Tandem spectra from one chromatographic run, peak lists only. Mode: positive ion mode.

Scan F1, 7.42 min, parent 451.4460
# Vs (above 50% of base peak)
187.0177
# M (5-20%)
83.0568, 95.0564, 97.0715, 105.0428, 107.0580, 109.0740, 121.0779, 124.0905, 187.0591, 188.0216, 195.0821, 212.1512, 399.3992, 402.3619, 404.4266, 432.4174, 433.4520, 448.3929, 449.1894, 449.2535, 449.3683

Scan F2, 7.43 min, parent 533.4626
# Vs (above 50% of base peak)
533.4628
# M (5-20%)
191.0844, 531.3355, 531.3930, 531.4488
# W (below 5%)
109.0738, 121.0748, 123.0895, 124.0630, 133.0769, 135.0916, 159.0952, 187.1302, 207.0859, 253.0943, 282.2627, 292.2833, 458.3973, 490.4542, 502.4561, 530.4599, 530.5022

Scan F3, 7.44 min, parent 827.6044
# Vs (above 50% of base peak)
825.5894, 827.6052
# M (5-20%)
319.2141, 529.3477, 531.3613
# W (below 5%)
109.0735, 151.0894, 153.0667, 275.1880, 277.2049, 320.2163, 530.3528, 532.3668, 559.3600, 575.3540, 653.4744, 654.5066, 655.4985, 656.4893, 657.4949, 807.6096, 824.5866

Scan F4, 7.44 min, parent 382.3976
# Vs (above 50% of base peak)
382.3975
# S (20-50%)
312.3155
# M (5-20%)
313.3182, 380.3248
# W (below 5%)
83.0545, 95.0564, 97.0737, 102.0630, 109.0740, 116.0815, 145.0774, 147.0568, 147.0938, 149.1080, 157.0787, 159.0959, 161.0761, 175.0932, 201.1491, 247.2263, 340.3496, 380.3810

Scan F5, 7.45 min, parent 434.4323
# Vs (above 50% of base peak)
196.1877, 406.4352, 434.4316
# S (20-50%)
224.1853
# M (5-20%)
69.0362, 71.0528, 81.0401, 95.0574, 107.0586, 121.0744, 123.0916, 133.0780, 135.0942, 151.0533, 161.0736, 167.0462, 407.4362, 416.4305, 431.4453
# W (below 5%)
165.0670, 197.1916, 396.1988

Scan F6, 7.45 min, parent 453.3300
# Vs (above 50% of base peak)
187.0190
# M (5-20%)
81.0382, 95.0568, 107.0584, 109.0740, 121.0743, 123.0921, 149.1095, 163.1259, 188.0208, 402.3639, 436.4514, 450.3928, 451.2538, 453.3271
# W (below 5%)
71.0527, 137.1071, 290.2863, 399.3882, 432.4068, 433.4240, 451.3817

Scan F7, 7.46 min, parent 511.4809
# Vs (above 50% of base peak)
121.0757, 135.0926, 415.4218
# S (20-50%)
81.0386, 93.0404, 95.0560, 97.0723, 109.0735, 123.0909, 149.1086, 256.2494, 416.4279, 433.4373
# M (5-20%)
107.0593, 111.0896, 122.0779, 137.1084, 151.1266, 163.1272, 283.2524, 458.4370, 476.4463

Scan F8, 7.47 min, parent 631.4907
# Vs (above 50% of base peak)
629.4741, 631.4901
# M (5-20%)
319.2148, 433.3011
# W (below 5%)
111.0516, 117.0417, 119.0620, 135.0924, 147.0935, 237.0901, 284.2167, 284.9943, 313.2636, 317.1952, 337.2281, 349.1905, 355.0598, 375.2425, 377.3151, 434.3045, 628.4659, 628.5399

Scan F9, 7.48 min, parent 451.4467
# Vs (above 50% of base peak)
187.0174
# M (5-20%)
95.0548, 97.0699, 109.0736, 135.0923, 188.0209, 449.2391, 449.3736
# W (below 5%)
81.0383, 97.0367, 133.0762, 137.0716, 155.0869, 163.1260, 263.1076, 402.3702, 404.4141, 408.4086, 408.4537, 432.4238, 448.3705

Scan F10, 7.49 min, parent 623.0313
# Vs (above 50% of base peak)
540.0043, 623.0322
# S (20-50%)
393.9645, 455.9833, 475.9893, 477.9843, 558.0152
# M (5-20%)
269.9249, 289.9325, 331.9438, 351.9525, 353.9488, 413.9704, 415.9660, 457.9806, 478.9859, 541.0065
# W (below 5%)
290.9150, 291.9269, 333.9408, 373.9576, 395.9604

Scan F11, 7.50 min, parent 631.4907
# Vs (above 50% of base peak)
629.4744, 631.4905
# M (5-20%)
317.1964, 319.2143, 433.3035
# W (below 5%)
95.0554, 109.0739, 313.2659, 333.2309, 335.2461, 355.0640, 375.2404, 434.3008, 628.5041

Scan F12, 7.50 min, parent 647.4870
# Vs (above 50% of base peak)
647.4866
# M (5-20%)
335.2110, 391.2346, 645.4777
# W (below 5%)
81.0384, 95.0554, 155.0848, 165.0673, 193.1043, 207.0798, 235.0792, 237.0938, 291.1426, 336.2144, 392.2450, 407.2684, 467.3732, 479.4423, 480.4458, 519.3616, 644.4894, 644.5849

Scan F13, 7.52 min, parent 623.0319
# Vs (above 50% of base peak)
540.0038, 623.0322
# S (20-50%)
393.9625, 477.9859, 558.0145
# M (5-20%)
289.9337, 331.9437, 351.9508, 413.9697, 415.9643, 455.9823, 457.9773, 475.9906, 541.0089
# W (below 5%)
269.9243, 287.9356, 329.9484, 333.9415, 559.0173

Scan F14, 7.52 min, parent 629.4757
# Vs (above 50% of base peak)
629.4745
# M (5-20%)
317.1992, 373.2236, 627.4916
# W (below 5%)
123.0899, 153.0984, 189.1515, 208.1502, 221.0968, 223.0456, 313.2656, 319.2122, 335.2046, 355.0672, 375.2512, 377.3182, 411.3631, 433.3034, 626.4472, 626.4833, 626.5406, 627.5839

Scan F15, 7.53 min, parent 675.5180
# Vs (above 50% of base peak)
675.5175
# M (5-20%)
335.2092, 391.2401, 672.4954, 673.5083
# W (below 5%)
81.0377, 93.0408, 95.0561, 109.0743, 119.0597, 133.0751, 135.0909, 147.0927, 149.1117, 207.0846, 277.2043, 336.2132, 383.2338, 501.3948, 507.3532, 575.4237, 672.5699

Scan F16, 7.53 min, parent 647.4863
# Vs (above 50% of base peak)
647.4843
# M (5-20%)
211.0420, 313.2620, 335.2084, 407.2718, 519.3623, 644.5394, 645.4734
# W (below 5%)
109.0729, 138.0046, 173.0954, 198.0295, 267.1089, 336.2047, 391.2422, 394.2599, 422.3649, 479.3706, 507.3730, 631.4926, 644.5040, 644.5817

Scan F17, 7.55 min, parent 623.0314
# Vs (above 50% of base peak)
540.0045, 623.0316
# S (20-50%)
393.9632, 475.9905, 477.9849, 558.0135
# M (5-20%)
289.9316, 329.9480, 331.9448, 351.9520, 353.9464, 413.9716, 415.9663, 455.9812, 457.9786, 541.0062
# W (below 5%)
125.9663, 290.9141, 291.9276, 311.9363, 373.9559, 478.9851

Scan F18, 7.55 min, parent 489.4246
# Vs (above 50% of base peak)
489.4241
# S (20-50%)
487.4087
# W (below 5%)
109.0733, 208.1874, 447.3554, 449.3707, 453.3758, 487.2546

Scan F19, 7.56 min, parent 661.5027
# Vs (above 50% of base peak)
661.5022
# M (5-20%)
349.2265, 405.2540
# W (below 5%)
81.0388, 109.0758, 147.0926, 235.1148, 249.0962, 350.2259, 383.2391, 406.2597, 489.3521, 491.3694, 495.2639, 507.3614, 561.4086, 631.4901, 632.5001, 658.4374, 658.5221, 659.4899, 659.6225

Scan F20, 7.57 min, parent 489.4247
# Vs (above 50% of base peak)
487.4087, 489.4236
# W (below 5%)
487.3250

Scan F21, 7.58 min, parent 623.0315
# Vs (above 50% of base peak)
540.0040, 623.0308
# S (20-50%)
393.9637, 477.9851, 558.0150
# M (5-20%)
289.9313, 329.9489, 331.9443, 351.9507, 413.9709, 415.9651, 455.9816, 457.9774, 475.9914, 541.0042
# W (below 5%)
287.9370, 290.9164, 311.9388, 353.9472

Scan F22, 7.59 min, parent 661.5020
# Vs (above 50% of base peak)
661.5018
# M (5-20%)
349.2266
# W (below 5%)
193.1025, 235.1151, 249.0976, 313.2650, 317.1965, 350.2291, 383.2365, 405.2554, 406.2607, 407.2629, 491.3697, 507.3629, 508.3677, 551.3235, 561.4114, 631.4921, 658.4965, 659.4774, 659.5126, 659.6016

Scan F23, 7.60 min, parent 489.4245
# Vs (above 50% of base peak)
489.4243
# S (20-50%)
487.4086

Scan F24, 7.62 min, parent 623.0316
# Vs (above 50% of base peak)
540.0035, 623.0314
# S (20-50%)
475.9895, 477.9857, 558.0165
# M (5-20%)
289.9331, 331.9453, 351.9516, 393.9645, 413.9699, 415.9665, 455.9826, 457.9808, 541.0059
# W (below 5%)
125.9667, 287.9380, 291.9263, 329.9458, 353.9465, 559.0161

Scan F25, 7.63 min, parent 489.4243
# Vs (above 50% of base peak)
487.4089, 489.4238

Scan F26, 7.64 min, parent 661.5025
# Vs (above 50% of base peak)
661.5015
# M (5-20%)
349.2250, 405.2567
# W (below 5%)
193.1017, 195.0789, 221.0982, 235.1159, 237.0935, 249.0951, 277.1292, 313.2601, 350.2294, 406.2574, 491.3735, 495.2617, 507.3650, 508.3671, 551.3294, 561.4169, 631.4905, 658.5082, 659.4803

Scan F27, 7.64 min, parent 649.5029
# Vs (above 50% of base peak)
519.3630
# S (20-50%)
520.3675, 649.4993
# M (5-20%)
198.0294, 207.0827, 211.0390, 223.1130, 335.2442, 407.2718, 449.3184, 521.3687, 631.4907, 647.4750
# W (below 5%)
139.0103, 313.2648, 335.1414, 477.3512, 507.3625, 508.3684, 632.4910, 646.4627, 646.5017

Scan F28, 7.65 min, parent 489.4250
# Vs (above 50% of base peak)
487.4091, 489.4245
# W (below 5%)
487.3532

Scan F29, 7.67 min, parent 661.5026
# Vs (above 50% of base peak)
661.5018
# M (5-20%)
349.2270, 351.2433, 405.2568, 659.4653, 659.5243
# W (below 5%)
95.0552, 193.1003, 221.1007, 235.0789, 235.1165, 249.0958, 313.2648, 350.2306, 406.2595, 491.3673, 495.2607, 507.3617, 508.3716, 631.4884, 658.5078, 658.5801

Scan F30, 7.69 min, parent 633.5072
# Vs (above 50% of base peak)
631.4911, 633.5055
# W (below 5%)
319.2146, 321.2260, 630.3801, 630.4887

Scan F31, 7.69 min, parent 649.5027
# Vs (above 50% of base peak)
519.3643
# S (20-50%)
520.3677
# M (5-20%)
207.0828, 263.1122, 407.2724, 521.3687, 631.4908, 646.5069, 647.4858
# W (below 5%)
107.0595, 137.1079, 149.1090, 211.0387, 223.1154, 234.1727, 313.2604, 468.3558, 495.2571, 496.2701, 551.3325, 632.4948, 646.4612

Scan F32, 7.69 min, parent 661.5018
# Vs (above 50% of base peak)
661.5020
# S (20-50%)
349.2258, 659.5183
# M (5-20%)
193.1004, 235.0790, 249.0963, 313.2646, 350.2300, 351.2443, 405.2576, 406.2594, 495.2580, 658.4957
# W (below 5%)
109.0759, 221.0947, 237.0976, 251.1128, 491.3663, 492.3712, 507.3685, 551.3266, 658.5387

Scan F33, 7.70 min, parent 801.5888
# Vs (above 50% of base peak)
801.5869
# M (5-20%)
335.2079, 545.3460, 629.4802, 633.5070, 798.5639, 799.5739
# W (below 5%)
137.1089, 317.1984, 336.2127, 489.3505, 491.3243, 505.3420, 507.3643, 546.3521, 630.4846, 631.4799, 634.5047, 673.4772, 783.5826, 784.5825, 785.6047

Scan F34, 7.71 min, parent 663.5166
# Vs (above 50% of base peak)
663.5173
# S (20-50%)
661.5045
# M (5-20%)
349.2272, 351.2412, 660.5178
# W (below 5%)
109.0766, 193.1025, 203.1199, 215.1222, 235.0804, 237.0952, 352.2472, 383.2357, 405.2559, 407.2725, 491.3707, 495.2596, 496.2608, 507.3606, 551.3254, 552.3273, 607.3917

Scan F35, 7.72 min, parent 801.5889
# Vs (above 50% of base peak)
801.5881
# M (5-20%)
335.2100, 545.3450, 629.4736, 633.5019, 798.5693, 799.5740
# W (below 5%)
109.0751, 184.0550, 277.2036, 279.2190, 333.1927, 489.3500, 505.3506, 507.3688, 546.3466, 630.4843, 631.4949, 632.4905, 634.5123, 673.4656, 797.5596

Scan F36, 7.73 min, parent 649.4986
# Vs (above 50% of base peak)
519.3608
# S (20-50%)
495.2604, 520.3633, 551.3278, 647.4675
# M (5-20%)
97.0722, 109.0732, 201.1081, 203.1183, 234.1700, 235.0798, 263.1130, 313.2649, 439.1995, 468.3619, 469.3586, 496.2639, 521.3635, 552.3305, 607.4022, 631.4907, 646.4971

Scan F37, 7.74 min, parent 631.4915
# Vs (above 50% of base peak)
631.4912
# M (5-20%)
319.2139, 629.3730
# W (below 5%)
313.2629, 314.2660, 320.2168, 321.2293, 322.2349, 337.2655, 349.2258, 375.2431, 377.2599, 575.4962, 628.5314, 629.5057, 629.5485

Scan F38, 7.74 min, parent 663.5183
# Vs (above 50% of base peak)
663.5172
# S (20-50%)
661.4999
# M (5-20%)
351.2421, 495.2614, 660.5272
# W (below 5%)
95.0575, 155.0847, 221.0995, 235.0782, 249.0952, 251.1093, 313.2652, 349.2264, 352.2426, 405.2536, 407.2685, 439.1997, 491.3724, 496.2671, 551.3260, 607.3892, 661.4011

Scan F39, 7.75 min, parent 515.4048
# Vs (above 50% of base peak)
483.3787, 515.4053
# S (20-50%)
484.3809
# M (5-20%)
256.2491, 283.2535, 512.5014, 513.5036
# W (below 5%)
71.0526, 95.0559, 123.0943, 149.1099, 228.2167, 257.2492, 284.2498, 446.3946, 473.3752, 485.3868, 498.4301, 512.4423, 513.2271, 513.3745, 513.4182

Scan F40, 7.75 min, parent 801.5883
# Vs (above 50% of base peak)
799.5771, 801.5865
# S (20-50%)
633.5060, 798.5609
# M (5-20%)
109.0728, 155.0834, 335.2100, 489.3551, 505.3410, 507.3617, 545.3386, 629.4713, 631.4935, 634.5049, 799.6888
# W (below 5%)
121.0776, 145.0763, 177.0336, 277.2062, 519.3499, 673.4769, 783.5756

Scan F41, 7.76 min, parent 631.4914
# Vs (above 50% of base peak)
631.4910
# M (5-20%)
319.2139, 629.3718
# W (below 5%)
313.2644, 314.2676, 320.2180, 321.2315, 337.2654, 375.2427, 376.2469, 377.2599, 629.4749, 629.5494

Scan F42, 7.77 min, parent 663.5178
# Vs (above 50% of base peak)
663.5170
# M (5-20%)
351.2424, 495.2627, 551.3281, 660.5237, 661.4980, 661.5386
# W (below 5%)
81.0391, 173.0975, 203.1218, 249.0977, 313.2636, 352.2460, 383.2389, 407.2690, 408.2753, 439.2000, 491.3735, 492.3714, 496.2637, 552.3389, 607.3835

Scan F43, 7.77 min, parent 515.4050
# Vs (above 50% of base peak)
483.3775, 515.4045
# S (20-50%)
484.3826
# M (5-20%)
256.2498, 283.2526, 512.5042
# W (below 5%)
137.0364, 147.0929, 228.2149, 257.2516, 284.2580, 485.3817, 513.4174, 513.5021

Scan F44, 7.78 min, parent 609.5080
# Vs (above 50% of base peak)
183.1184, 313.2636, 495.2638, 591.4959
# S (20-50%)
165.0708, 169.1374, 251.2227, 279.2202, 314.2689, 353.2581, 439.2002, 496.2677, 592.4991, 607.4767
# M (5-20%)
95.0556, 135.0925, 153.1056, 233.2104, 252.2258, 261.2057, 551.3268, 606.4728

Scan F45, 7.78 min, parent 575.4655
# Vs (above 50% of base peak)
575.4647
# S (20-50%)
319.2142
# M (5-20%)
81.0383, 109.0725, 123.0902, 147.0934, 263.2220, 320.2143, 572.4635, 572.5091, 573.4352, 573.5085
# W (below 5%)
85.0691, 93.0420, 95.0530, 97.0710, 119.0592, 133.0759, 156.1153, 313.2604, 515.4062, 573.3350

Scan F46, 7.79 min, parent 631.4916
# Vs (above 50% of base peak)
631.4911
# M (5-20%)
319.2146, 629.3737
# W (below 5%)
313.2640, 314.2667, 320.2173, 321.2282, 375.2428, 376.2483, 377.2568, 629.5139

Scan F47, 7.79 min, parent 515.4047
# Vs (above 50% of base peak)
483.3768, 515.4039
# M (5-20%)
256.2501, 283.2500, 484.3791, 512.5029
# W (below 5%)
123.0900, 228.2158, 257.2528, 284.2536, 471.4161, 485.3860, 513.2745, 513.4244, 513.5062

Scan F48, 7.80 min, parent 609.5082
# Vs (above 50% of base peak)
183.1189, 251.2227, 313.2650, 495.2620, 591.4988
# S (20-50%)
109.0735, 153.1052, 165.0684, 169.1378, 233.2108, 279.2185, 314.2677, 353.2598, 439.1985, 496.2662, 551.3291, 592.4986
# M (5-20%)
252.2252, 261.2077, 354.2651, 606.5078, 607.4637

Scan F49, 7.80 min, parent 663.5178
# Vs (above 50% of base peak)
663.5167
# S (20-50%)
660.5278, 661.5358
# M (5-20%)
249.0957, 251.1102, 351.2424, 352.2475, 407.2722, 439.2026, 491.3686, 495.2637, 496.2637, 551.3289, 552.3357
# W (below 5%)
209.1017, 217.1366, 237.0910, 313.2620, 349.2279, 533.3759, 607.3888, 661.4037

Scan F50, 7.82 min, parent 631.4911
# Vs (above 50% of base peak)
631.4908
# M (5-20%)
319.2143, 375.2438, 629.3726
# W (below 5%)
313.2624, 314.2677, 320.2188, 321.2301, 376.2466, 377.2563, 474.3103, 629.4775

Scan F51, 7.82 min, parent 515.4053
# Vs (above 50% of base peak)
483.3785, 515.4034
# S (20-50%)
484.3821
# M (5-20%)
256.2495, 283.2513, 512.5035, 513.4205
# W (below 5%)
95.0558, 97.0733, 109.0741, 123.0152, 124.0914, 257.2551, 274.2593, 284.2570, 367.1738, 471.4112, 473.3719, 475.3840, 485.3826, 513.2903, 513.5081

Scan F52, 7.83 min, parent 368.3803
# Vs (above 50% of base peak)
368.3807
# M (5-20%)
102.0627
# W (below 5%)
97.0686, 116.0807, 147.0919, 177.0693, 207.0812, 237.0969, 366.3645

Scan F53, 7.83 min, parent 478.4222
# Vs (above 50% of base peak)
478.4224
# S (20-50%)
450.4291
# M (5-20%)
109.0730, 240.1806, 250.1628, 268.1769, 292.2884, 446.3922, 448.4134, 451.4306, 460.4106, 476.3953
# W (below 5%)
95.0561, 149.1094, 177.0342, 193.0677, 251.1716, 294.3034, 416.3889, 418.3971, 447.3968, 475.4063

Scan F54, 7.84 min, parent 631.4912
# Vs (above 50% of base peak)
631.4910
# M (5-20%)
319.2142, 375.2425
# W (below 5%)
313.2628, 314.2653, 320.2178, 321.2262, 376.2473, 377.2545, 474.3105, 475.3105, 530.3718, 531.3754, 586.4391, 629.3734, 629.4709, 629.5158

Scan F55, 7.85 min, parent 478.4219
# Vs (above 50% of base peak)
478.4214
# S (20-50%)
450.4297
# M (5-20%)
240.1820, 250.1653, 268.1804, 292.2900, 294.3042, 446.3909, 448.4058, 451.4273, 460.4108, 461.4121, 476.4004
# W (below 5%)
95.0564, 149.1090, 241.1867, 293.2964, 418.4017, 447.3977, 449.4179, 452.4272, 475.3950

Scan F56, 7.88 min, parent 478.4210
# Vs (above 50% of base peak)
478.4214
# S (20-50%)
450.4274
# M (5-20%)
109.0739, 240.1811, 268.1791, 446.3926, 451.4304, 460.4122, 475.3918, 476.4000
# W (below 5%)
84.0497, 95.0569, 107.0561, 133.0750, 250.1675, 294.3023, 417.3793, 418.4037, 448.4097, 449.4165, 461.4051, 475.2707

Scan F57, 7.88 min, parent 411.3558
# Vs (above 50% of base peak)
411.3552
# S (20-50%)
135.0938, 409.2105
# M (5-20%)
79.0223, 81.0391, 93.0413, 95.0561, 119.0614, 121.0723, 145.0780, 149.0746, 149.1096, 159.0963, 161.0727, 175.0904, 179.0843, 193.0682, 237.0928, 340.3513, 341.3505, 391.2126, 409.1767

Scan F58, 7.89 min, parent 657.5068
# Vs (above 50% of base peak)
657.5075
# M (5-20%)
319.2121, 375.2403, 655.4905, 655.5558
# W (below 5%)
95.0553, 109.0732, 125.0695, 153.0673, 181.1392, 247.1170, 313.2587, 317.1932, 331.2197, 339.2778, 376.2422, 399.2339, 467.3653, 491.4378, 492.4399, 591.5045, 655.4329

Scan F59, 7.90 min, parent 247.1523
# Vs (above 50% of base peak)
124.0615
# S (20-50%)
148.0647
# M (5-20%)
107.0332, 125.0655, 165.0922
# W (below 5%)
83.0278, 149.0653

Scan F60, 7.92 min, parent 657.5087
# Vs (above 50% of base peak)
657.5074
# M (5-20%)
319.2127, 375.2424, 655.4885, 655.5482
# W (below 5%)
249.0943, 315.1820, 317.1976, 320.2174, 331.2206, 403.2709, 405.2529, 411.3546, 530.3762, 654.4554, 654.5190, 654.5896, 655.6010

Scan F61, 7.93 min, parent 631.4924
# Vs (above 50% of base peak)
631.4918
# S (20-50%)
319.2127, 474.3070, 530.3705, 586.4383
# M (5-20%)
320.2146, 419.2444, 475.3151, 531.3846, 587.4386, 628.4916, 628.5258, 629.4796, 629.5128
# W (below 5%)
109.0734, 207.0783, 277.1292, 349.2305, 356.0668, 375.2405, 418.2497, 628.6010

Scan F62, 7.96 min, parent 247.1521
# Vs (above 50% of base peak)
124.0610
# S (20-50%)
148.0642
# M (5-20%)
107.0332, 165.0912
# W (below 5%)
83.0294, 125.0622, 189.0956, 206.1174, 228.2171

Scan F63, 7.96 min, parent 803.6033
# Vs (above 50% of base peak)
801.5897, 803.6035
# M (5-20%)
319.2135, 505.3472, 545.3400, 547.3615, 615.5023, 673.4608, 800.6002
# W (below 5%)
211.0792, 279.2214, 320.2186, 321.2294, 506.3521, 613.4790, 614.4852, 631.4947, 674.4666, 713.4924, 785.5935, 786.5871, 801.5005

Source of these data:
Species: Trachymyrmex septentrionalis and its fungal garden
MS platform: impact HD
Study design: Extracts of Trachymyrmex septentrionalis fungus gardens were collected on sampling trips in New Jersey (2017) and North Carolina (2019) and profiled by LC-MS/MS. The design is observational, comparing sampling region and garden chamber, with blanks, QC and standards included.
Chamber: bottom
Material: fungus garden
Latitude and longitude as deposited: 39.71 N, 74.66 W
Extract: dichloromethane:methanol 2:1
Title: Trachymyrmex septentrionalis fungus gardens - NJ2017-NC2019
